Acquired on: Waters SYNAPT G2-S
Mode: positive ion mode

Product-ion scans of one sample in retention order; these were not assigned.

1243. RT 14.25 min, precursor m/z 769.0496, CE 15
110.0712 ... 66%; 120.0803 ... 61%; 129.1017 ... 64%; 136.0778 ... 41%; 215.1392 ... 51%; 649.9185 ... 65%; 653.8679 ... 52%; 687.0287 ... 49%; 694.3113 ... 62%; 703.3828 ... 41%; 713.1569 ... 42%; 714.1642 ... 48%; 732.9543 ... 40%; 748.6873 ... 51%; 751.8835 ... 48%; 762.2550 ... 44%; 766.5408 ... 71%; 767.4095 ... 100%

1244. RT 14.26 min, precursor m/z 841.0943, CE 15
110.0730 ... 57%; 129.1023 ... 100%; 136.0744 ... 64%; 160.9129 ... 63%; 704.6383 ... 50%; 709.3872 ... 39%; 781.4263 ... 49%; 782.1464 ... 51%; 783.9160 ... 41%; 786.2309 ... 38%; 798.4307 ... 48%; 803.9271 ... 41%; 804.3986 ... 43%; 809.0786 ... 50%; 809.6874 ... 34%; 822.4338 ... 45%; 838.0891 ... 93%; 839.4189 ... 35%

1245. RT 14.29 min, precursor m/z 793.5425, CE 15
120.0844 ... 64%; 129.1007 ... 84%; 129.1069 ... 67%; 136.0759 ... 91%; 169.1302 ... 63%; 366.2159 ... 70%; 367.1759 ... 64%; 679.8483 ... 65%; 746.2429 ... 83%; 747.2423 ... 74%; 754.3816 ... 100%; 767.1581 ... 87%; 775.4147 ... 92%; 777.6785 ... 80%; 782.9212 ... 66%; 783.8777 ... 83%; 789.5533 ... 93%; 790.7761 ... 78%

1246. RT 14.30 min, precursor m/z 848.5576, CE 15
110.0733 ... 59%; 129.1034 ... 100%; 136.0751 ... 35%; 645.0855 ... 50%; 652.9548 ... 51%; 706.3365 ... 33%; 710.3732 ... 41%; 714.1472 ... 47%; 725.9308 ... 42%; 748.4515 ... 34%; 752.0212 ... 41%; 754.0673 ... 41%; 777.6540 ... 58%; 797.8784 ... 53%; 815.0013 ... 47%; 842.2552 ... 62%; 845.8143 ... 54%; 846.1922 ... 55%

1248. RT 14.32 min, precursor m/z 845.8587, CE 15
102.9708 ... 40%; 115.8658 ... 43%; 120.0811 ... 43%; 129.1023 ... 79%; 256.8177 ... 41%; 766.9948 ... 45%; 788.7491 ... 75%; 811.8845 ... 49%; 820.4096 ... 42%; 826.5897 ... 42%; 830.2415 ... 49%; 830.3554 ... 53%; 831.4240 ... 47%; 835.5604 ... 49%; 838.1047 ... 55%; 843.6843 ... 43%; 844.1680 ... 100%; 845.8561 ... 96%

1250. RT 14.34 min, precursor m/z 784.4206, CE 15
110.0709 ... 35%; 120.0821 ... 100%; 129.1014 ... 77%; 130.0522 ... 49%; 136.0771 ... 59%; 169.0962 ... 40%; 184.0757 ... 71%; 225.0990 ... 35%; 508.7075 ... 44%; 560.3087 ... 44%; 572.9505 ... 50%; 674.0855 ... 64%; 681.4135 ... 41%; 731.4923 ... 47%; 733.7341 ... 60%; 749.2639 ... 35%; 759.3741 ... 36%; 782.4144 ... 60%

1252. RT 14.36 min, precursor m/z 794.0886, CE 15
110.0735 ... 93%; 129.1017 ... 83%; 136.0757 ... 75%; 480.2099 ... 76%; 632.6876 ... 76%; 677.0295 ... 100%; 729.7120 ... 65%; 746.2051 ... 77%; 753.6824 ... 100%; 755.0155 ... 72%; 759.5741 ... 67%; 762.9964 ... 74%; 771.7476 ... 97%; 772.1238 ... 78%; 780.0071 ... 74%; 785.3688 ... 89%; 787.4335 ... 96%; 792.4177 ... 65%

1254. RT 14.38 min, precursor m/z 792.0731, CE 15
110.0724 ... 62%; 110.9684 ... 34%; 129.1041 ... 48%; 135.8227 ... 57%; 135.8397 ... 30%; 136.0765 ... 42%; 153.9000 ... 49%; 155.9229 ... 36%; 220.0431 ... 49%; 226.1162 ... 35%; 344.2924 ... 32%; 748.1240 ... 36%; 768.1330 ... 53%; 770.6985 ... 34%; 770.7846 ... 30%; 774.3830 ... 32%; 788.9025 ... 49%; 792.0715 ... 100%

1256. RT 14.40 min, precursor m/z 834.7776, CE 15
110.0714 ... 43%; 147.0658 ... 48%; 221.0839 ... 100%; 267.0023 ... 38%; 281.0504 ... 93%; 282.0497 ... 45%; 283.0498 ... 51%; 341.0162 ... 48%; 355.0681 ... 74%; 357.0674 ... 78%; 405.7007 ... 45%; 767.0490 ... 43%; 779.1812 ... 65%; 785.8862 ... 42%; 814.0907 ... 40%; 815.5720 ... 51%; 830.3472 ... 66%; 830.8253 ... 38%

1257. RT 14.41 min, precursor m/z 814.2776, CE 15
110.0708 ... 46%; 120.0808 ... 100%; 129.1008 ... 76%; 694.4965 ... 57%; 731.1175 ... 40%; 760.7130 ... 49%; 763.8792 ... 42%; 765.7110 ... 37%; 772.2670 ... 44%; 772.7981 ... 49%; 773.3750 ... 38%; 775.5518 ... 70%; 782.3542 ... 38%; 786.6464 ... 42%; 793.3699 ... 42%; 793.6483 ... 43%; 796.4106 ... 50%; 806.2326 ... 52%

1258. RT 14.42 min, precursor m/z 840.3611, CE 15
110.0711 ... 100%; 120.0820 ... 54%; 129.1038 ... 68%; 692.9800 ... 65%; 708.8070 ... 66%; 754.0486 ... 56%; 758.4886 ... 53%; 777.9039 ... 48%; 787.8773 ... 67%; 802.1927 ... 48%; 804.9417 ... 55%; 808.9220 ... 60%; 809.9554 ... 49%; 826.3838 ... 48%; 828.9653 ... 47%; 831.8420 ... 55%; 833.6068 ... 62%; 834.3156 ... 49%

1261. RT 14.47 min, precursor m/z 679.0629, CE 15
129.1017 ... 100%; 185.0912 ... 25%; 442.3727 ... 37%; 448.0696 ... 23%; 593.2339 ... 20%; 607.3923 ... 22%; 623.3608 ... 23%; 639.1239 ... 25%; 643.3035 ... 26%; 651.3570 ... 24%; 652.3445 ... 57%; 655.9507 ... 39%; 656.1432 ... 51%; 656.3335 ... 30%; 656.3545 ... 21%; 658.1404 ... 36%; 661.3420 ... 21%; 663.7079 ... 25%
